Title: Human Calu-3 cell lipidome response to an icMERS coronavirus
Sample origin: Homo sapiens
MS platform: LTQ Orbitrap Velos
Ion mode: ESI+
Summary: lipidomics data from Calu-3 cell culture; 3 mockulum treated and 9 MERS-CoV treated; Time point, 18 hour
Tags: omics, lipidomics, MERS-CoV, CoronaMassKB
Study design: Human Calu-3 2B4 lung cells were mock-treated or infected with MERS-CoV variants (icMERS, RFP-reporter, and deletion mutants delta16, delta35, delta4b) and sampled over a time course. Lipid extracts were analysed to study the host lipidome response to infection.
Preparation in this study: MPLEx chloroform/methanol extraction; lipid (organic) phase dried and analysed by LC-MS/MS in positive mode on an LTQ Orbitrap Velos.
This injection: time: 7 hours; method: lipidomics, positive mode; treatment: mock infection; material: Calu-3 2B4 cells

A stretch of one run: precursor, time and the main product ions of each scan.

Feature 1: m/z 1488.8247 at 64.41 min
734.9814 = 13; 758.8855 = 48; 770.7416 = 74; 870.6248 = 67; 871.9750 = 11; 1109.8022 = 100; 1152.3795 = 25; 1427.4255 = 24; 1460.3202 = 52; 1471.0698 = 15

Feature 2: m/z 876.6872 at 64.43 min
184.0049 = 38; 691.7972 = 9; 734.7480 = 10; 735.7330 = 100; 816.7110 = 9; 817.7625 = 9; 832.7606 = 8; 833.7234 = 22

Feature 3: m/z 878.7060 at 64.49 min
125.0001 = 1; 184.0739 = 25; 185.0774 = 1; 878.7072 = 100

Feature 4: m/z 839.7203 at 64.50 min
146.9821 = 3; 184.0738 = 3; 280.3005 = 21; 281.3038 = 12; 292.3007 = 100; 293.3037 = 67; 310.3111 = 9; 311.3146 = 6; 655.6210 = 4; 656.6257 = 13; 659.6543 = 13; 661.6705 = 7; 780.6182 = 4

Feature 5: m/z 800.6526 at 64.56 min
184.0151 = 100; 504.4540 = 4; 659.7078 = 12; 740.6764 = 11; 741.6862 = 5

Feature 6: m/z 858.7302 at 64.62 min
184.0051 = 21; 385.3565 = 8; 465.4485 = 3; 474.4153 = 24; 480.1354 = 3; 496.5105 = 13; 659.6902 = 12; 673.7240 = 15; 696.7954 = 3; 717.8185 = 16; 718.8635 = 3; 735.8511 = 7; 771.7148 = 7; 798.6366 = 7; 799.7634 = 15; 800.8132 = 7; 815.6997 = 100; 816.7336 = 13; 840.3331 = 13; 840.9603 = 19

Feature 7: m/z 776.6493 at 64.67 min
184.0122 = 100; 184.9745 = 6; 392.3642 = 6; 591.6454 = 7; 635.7153 = 9; 758.6083 = 3

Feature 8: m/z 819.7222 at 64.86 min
183.9917 = 100; 184.9921 = 29; 186.0121 = 10; 634.7672 = 7; 801.7949 = 16

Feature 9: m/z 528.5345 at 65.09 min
201.1467 = 5; 203.1249 = 7; 204.2455 = 3; 232.2608 = 3; 235.1792 = 3; 272.2724 = 3; 315.2102 = 4; 325.2856 = 4; 343.3777 = 3; 360.3622 = 4; 362.3631 = 6; 373.4405 = 4; 387.3962 = 12; 439.3473 = 9; 441.4015 = 10; 446.4611 = 3; 463.5418 = 4; 468.4388 = 5; 469.3479 = 11; 470.4069 = 11; 471.3021 = 4; 474.2976 = 3; 484.5777 = 4; 485.4708 = 3; 487.3018 = 7; 493.5135 = 5; 497.4401 = 5; 498.4715 = 5; 499.9708 = 5; 502.4305 = 3; 510.5445 = 48; 511.5139 = 51; 512.3981 = 8; 518.7939 = 5; 519.7819 = 13; 528.5301 = 100

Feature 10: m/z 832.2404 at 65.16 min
147.0659 = 7; 149.0450 = 30; 167.0556 = 4; 184.0736 = 30; 185.0770 = 5; 207.0329 = 5; 221.0846 = 48; 225.0433 = 16; 239.0952 = 14; 266.9994 = 8; 281.0514 = 43; 285.0099 = 20; 299.0621 = 32; 326.9665 = 5; 341.0181 = 23; 344.9768 = 8; 355.0705 = 100; 359.0290 = 19; 400.9851 = 11; 415.0373 = 23; 418.9950 = 4; 429.0887 = 5

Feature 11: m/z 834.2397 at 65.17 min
120.9661 = 6; 147.0659 = 13; 149.0450 = 49; 167.0553 = 7; 184.0733 = 34; 221.0847 = 56; 222.0854 = 14; 223.0811 = 11; 225.0432 = 22; 239.0951 = 18; 240.0961 = 6; 266.9982 = 11; 281.0515 = 50; 282.0517 = 14; 283.0487 = 20; 285.0099 = 23; 286.0104 = 8; 287.0063 = 10; 299.0621 = 36; 300.0623 = 17; 301.0593 = 13; 341.0172 = 26; 342.0179 = 11; 343.0169 = 13; 344.9771 = 8; 355.0706 = 100; 356.0710 = 44; 357.0678 = 64; 359.0284 = 21; 360.0287 = 8; 361.0267 = 12; 402.9815 = 7; 415.0370 = 16; 416.0380 = 11; 417.0352 = 18; 791.5958 = 8

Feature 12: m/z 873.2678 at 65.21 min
183.9676 = 66; 185.0632 = 21; 186.0374 = 10; 274.9902 = 5; 297.1890 = 4; 309.3046 = 9; 492.5026 = 13; 575.6124 = 5; 590.6927 = 4; 592.6977 = 4; 593.5192 = 7; 599.6069 = 65; 687.7491 = 39; 688.7745 = 16; 689.7858 = 10; 732.7699 = 7; 744.6765 = 4; 769.7838 = 4; 783.0845 = 4; 783.8408 = 4; 784.8779 = 6; 785.7319 = 6; 812.0499 = 4; 812.7477 = 20; 813.6398 = 100; 814.6929 = 44; 816.8024 = 5; 826.9225 = 5; 829.6412 = 17; 830.7045 = 4; 841.5485 = 8; 843.6089 = 4; 854.9903 = 52; 855.9522 = 31; 856.7694 = 6; 864.9575 = 10

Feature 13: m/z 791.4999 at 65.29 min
184.0661 = 19; 185.0309 = 3; 322.0339 = 22; 417.4807 = 51; 435.4959 = 100; 605.6696 = 12; 606.6858 = 61; 645.8053 = 9; 649.7663 = 5; 650.7560 = 4; 667.7902 = 14; 693.7734 = 5; 772.7867 = 5; 774.3071 = 27

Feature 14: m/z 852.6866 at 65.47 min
183.9567 = 100; 669.7388 = 4; 672.6997 = 35; 674.8172 = 5; 690.7850 = 16; 711.6921 = 76; 792.6514 = 39; 793.6870 = 62

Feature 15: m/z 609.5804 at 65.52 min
268.3004 = 100; 269.3037 = 32; 286.3109 = 17; 287.3144 = 5; 340.3581 = 31; 341.3612 = 13; 590.6249 = 35; 591.6281 = 41

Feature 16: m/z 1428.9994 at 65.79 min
575.7048 = 18; 576.6584 = 57; 577.6381 = 24; 578.6079 = 27; 601.6265 = 7; 602.5619 = 32; 739.7452 = 6; 792.8468 = 7; 794.4851 = 7; 804.6248 = 7; 823.4916 = 7; 824.5667 = 7; 825.6918 = 45; 826.5701 = 14; 834.9369 = 6; 836.6543 = 5; 841.5980 = 6; 849.4749 = 21; 850.5442 = 38; 851.5992 = 100; 852.6547 = 46; 853.5654 = 57; 854.6288 = 24; 857.0876 = 9; 862.4904 = 11; 877.6573 = 21; 878.7268 = 25; 879.6339 = 28; 880.5049 = 13; 881.2604 = 8; 1038.7657 = 11; 1247.3910 = 7; 1271.2631 = 6; 1373.1292 = 5; 1410.2019 = 21; 1411.4592 = 9

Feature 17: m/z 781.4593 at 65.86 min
340.0293 = 18; 389.4308 = 41; 407.4545 = 100; 656.7926 = 3; 764.3776 = 25

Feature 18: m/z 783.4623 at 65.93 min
184.1313 = 4; 339.9998 = 19; 341.1009 = 12; 342.0427 = 12; 389.4756 = 45; 391.4681 = 30; 406.1945 = 4; 407.4789 = 100; 408.4809 = 91; 409.4872 = 77; 599.7100 = 4; 723.6320 = 20; 724.6079 = 13; 764.2988 = 9; 765.5474 = 29; 766.4620 = 50

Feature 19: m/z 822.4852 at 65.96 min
183.9658 = 94; 462.4346 = 5; 639.7046 = 4; 698.8340 = 4; 724.8303 = 5; 763.6093 = 100; 779.7419 = 10; 804.7645 = 7; 805.7308 = 4

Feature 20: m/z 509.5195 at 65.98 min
435.5233 = 23; 453.5538 = 19; 455.5573 = 100; 492.7110 = 4

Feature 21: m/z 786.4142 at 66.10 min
184.0735 = 100; 339.2897 = 13; 367.3206 = 4; 392.2929 = 3; 395.3522 = 26; 786.4150 = 11

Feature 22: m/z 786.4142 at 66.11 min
184.0354 = 40; 364.3339 = 10; 392.3822 = 100; 395.4286 = 35; 420.4945 = 22; 423.5132 = 4; 448.4413 = 62; 474.4738 = 13; 476.5137 = 6; 645.7996 = 3; 726.8149 = 3; 742.8525 = 4; 767.9075 = 7; 768.7657 = 31

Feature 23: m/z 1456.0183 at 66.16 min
577.6254 = 17; 599.6145 = 20; 600.6082 = 16; 601.7355 = 36; 602.6492 = 43; 603.6341 = 94; 605.5294 = 23; 849.5566 = 19; 852.2327 = 100; 853.5698 = 20; 854.9816 = 19; 866.4608 = 29; 867.5715 = 36; 875.4739 = 26; 878.6431 = 60; 879.5828 = 97; 880.4845 = 16; 883.8201 = 31; 893.6893 = 17; 956.8933 = 18; 1062.9747 = 21; 1109.2325 = 14; 1115.3873 = 32; 1123.9604 = 28; 1133.8201 = 24; 1154.3624 = 43; 1191.9655 = 15; 1220.2837 = 23; 1224.1531 = 17; 1262.0511 = 16; 1381.7383 = 36; 1395.2421 = 26; 1403.0525 = 22; 1437.3235 = 19; 1438.1268 = 73; 1456.0164 = 41

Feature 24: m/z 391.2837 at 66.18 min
71.0651 = 11; 113.0627 = 30; 148.9864 = 91; 166.9272 = 21; 261.0432 = 12; 279.1384 = 100; 294.3407 = 5; 373.3068 = 11

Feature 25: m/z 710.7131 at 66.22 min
283.2824 = 8; 297.3008 = 10; 311.3646 = 6; 325.3857 = 17; 367.4097 = 5; 395.4639 = 3; 411.3726 = 100; 423.5184 = 14; 425.4077 = 5; 437.4890 = 23; 439.3690 = 60; 465.5383 = 62; 467.5044 = 22; 493.4655 = 66; 494.1764 = 3; 495.4152 = 5; 521.5583 = 98; 549.5992 = 52; 564.7122 = 7; 565.7027 = 8; 577.6653 = 6; 652.7573 = 40; 654.7416 = 4; 655.7084 = 3; 665.3560 = 6; 669.1633 = 3; 675.6919 = 7; 692.6523 = 35; 693.6890 = 76

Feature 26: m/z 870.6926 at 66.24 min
184.0073 = 100; 504.3826 = 4; 685.7420 = 7; 811.7670 = 11; 812.9650 = 5; 851.9151 = 6; 852.9438 = 12

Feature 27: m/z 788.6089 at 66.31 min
183.9632 = 79; 392.2935 = 4; 393.3029 = 5; 603.5854 = 12; 647.6729 = 100; 770.7965 = 6

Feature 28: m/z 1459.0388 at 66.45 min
582.8477 = 14; 584.6604 = 15; 601.7418 = 26; 637.9741 = 15; 795.6423 = 13; 831.3718 = 14; 834.6310 = 26; 835.8555 = 14; 836.7599 = 28; 839.6506 = 13; 845.3226 = 20; 849.4929 = 39; 854.5508 = 31; 855.4885 = 19; 857.6512 = 50; 858.6941 = 20; 869.5156 = 34; 870.4473 = 16; 875.5613 = 68; 876.4469 = 34; 878.5522 = 14; 881.7827 = 52; 883.3909 = 100; 884.2242 = 15; 922.1320 = 13; 1049.2218 = 14; 1177.1375 = 13; 1209.0641 = 31; 1275.3040 = 16; 1388.9089 = 17; 1398.3809 = 14; 1399.3937 = 13; 1414.3344 = 25; 1440.0116 = 30; 1441.0725 = 21; 1441.8838 = 20

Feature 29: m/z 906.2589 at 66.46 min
125.0001 = 3; 147.0658 = 4; 149.0451 = 15; 184.0738 = 100; 185.0773 = 11; 207.0329 = 3; 221.0848 = 27; 225.0435 = 14; 239.0955 = 8; 266.9994 = 4; 281.0517 = 18; 285.0103 = 11; 299.0622 = 13; 341.0183 = 30; 355.0709 = 36; 359.0293 = 22; 400.9859 = 6; 415.0373 = 8; 429.0894 = 13

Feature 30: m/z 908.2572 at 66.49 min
147.0659 = 21; 149.0449 = 77; 184.0736 = 73; 185.0770 = 16; 207.0334 = 13; 221.0846 = 100; 222.0855 = 23; 223.0811 = 21; 225.0432 = 57; 226.0430 = 11; 227.0409 = 12; 239.0953 = 31; 266.9991 = 17; 281.0515 = 58; 282.0523 = 14; 283.0491 = 15; 285.0103 = 33; 299.0619 = 41; 300.0619 = 18; 301.0609 = 12; 341.0181 = 83; 342.0182 = 35; 343.0161 = 41; 355.0704 = 98; 356.0708 = 49; 357.0684 = 61; 359.0289 = 61; 360.0311 = 25; 361.0266 = 30; 400.9858 = 14; 401.9854 = 15; 402.9826 = 13; 415.0345 = 13; 429.0886 = 22; 430.0881 = 12; 431.0883 = 22

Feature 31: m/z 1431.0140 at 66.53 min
335.1143 = 21; 550.6544 = 22; 551.6499 = 29; 575.6643 = 42; 576.5420 = 86; 578.8254 = 52; 603.5853 = 62; 604.6360 = 26; 770.8866 = 52; 778.6891 = 21; 802.5765 = 26; 824.5929 = 54; 825.4136 = 31; 826.4962 = 91; 827.6384 = 26; 851.5476 = 31; 852.6426 = 100; 853.5702 = 34; 854.6097 = 37; 870.6442 = 26; 880.7749 = 22; 881.7996 = 54; 905.7815 = 54; 906.7759 = 33; 919.5293 = 30; 995.1753 = 30; 1057.2646 = 28; 1067.0681 = 31; 1145.7068 = 26; 1184.2488 = 23; 1370.2693 = 40; 1394.3014 = 25; 1404.0994 = 22; 1412.0428 = 28; 1413.2609 = 61; 1431.0353 = 77

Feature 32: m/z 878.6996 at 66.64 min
184.0137 = 100; 479.6608 = 3; 592.6537 = 3; 603.7142 = 5; 604.6494 = 32; 737.8148 = 6; 818.7435 = 22; 819.7582 = 28; 835.8434 = 5; 860.9937 = 5; 862.0435 = 4

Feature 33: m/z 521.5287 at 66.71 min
447.5267 = 22; 467.5584 = 100

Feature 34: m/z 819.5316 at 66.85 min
124.9999 = 10; 184.0737 = 100; 185.0771 = 17; 186.0784 = 8

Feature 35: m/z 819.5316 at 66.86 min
184.0250 = 75; 185.0052 = 21; 186.0581 = 5; 322.0389 = 15; 445.4887 = 50; 463.5533 = 100; 633.8715 = 3; 634.7494 = 21; 678.9198 = 5; 721.6885 = 5; 759.7272 = 5; 760.7436 = 5; 800.8896 = 11; 801.9235 = 26; 802.6264 = 14

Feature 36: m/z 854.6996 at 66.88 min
184.0257 = 100; 553.5484 = 4; 554.5569 = 10; 555.5359 = 11; 577.6071 = 8; 578.6348 = 23; 579.7206 = 29; 580.6064 = 7; 581.5853 = 7; 713.7121 = 5; 794.8345 = 8; 795.7661 = 10; 811.8101 = 4; 836.1932 = 3; 837.0898 = 7; 837.8855 = 7

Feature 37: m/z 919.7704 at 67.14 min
255.1217 = 6; 264.0685 = 7; 506.9745 = 9; 511.2758 = 9; 549.8950 = 8; 550.8676 = 22; 572.6934 = 11; 603.6766 = 8; 620.6172 = 9; 637.6509 = 12; 639.3958 = 42; 640.3250 = 10; 646.7147 = 13; 647.5654 = 7; 648.6458 = 7; 651.6345 = 7; 727.8040 = 9; 734.7596 = 10; 736.7529 = 13; 781.6255 = 6; 783.6677 = 7; 801.8071 = 7; 831.7993 = 7; 832.7625 = 22; 834.7458 = 8; 837.8799 = 22; 859.6185 = 47; 860.6547 = 100; 861.8455 = 18; 876.4575 = 11; 883.7993 = 8; 884.7437 = 22; 886.6934 = 7; 901.3922 = 46; 902.1370 = 43; 902.9601 = 19

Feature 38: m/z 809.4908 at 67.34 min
340.0189 = 14; 417.5009 = 52; 435.5182 = 100; 792.4078 = 21

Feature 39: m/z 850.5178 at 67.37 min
97.1011 = 3; 146.9819 = 36; 184.0736 = 100; 274.9695 = 4; 645.6185 = 19; 667.6017 = 14; 791.5938 = 40

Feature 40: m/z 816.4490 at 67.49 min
184.0087 = 100; 184.9318 = 7; 340.3260 = 3; 392.3382 = 6; 393.4368 = 3; 394.3582 = 5; 476.5436 = 4; 477.4657 = 7; 478.4856 = 7; 631.7083 = 4; 675.7580 = 55; 757.7057 = 4; 798.0723 = 8; 798.8023 = 23; 799.8313 = 3
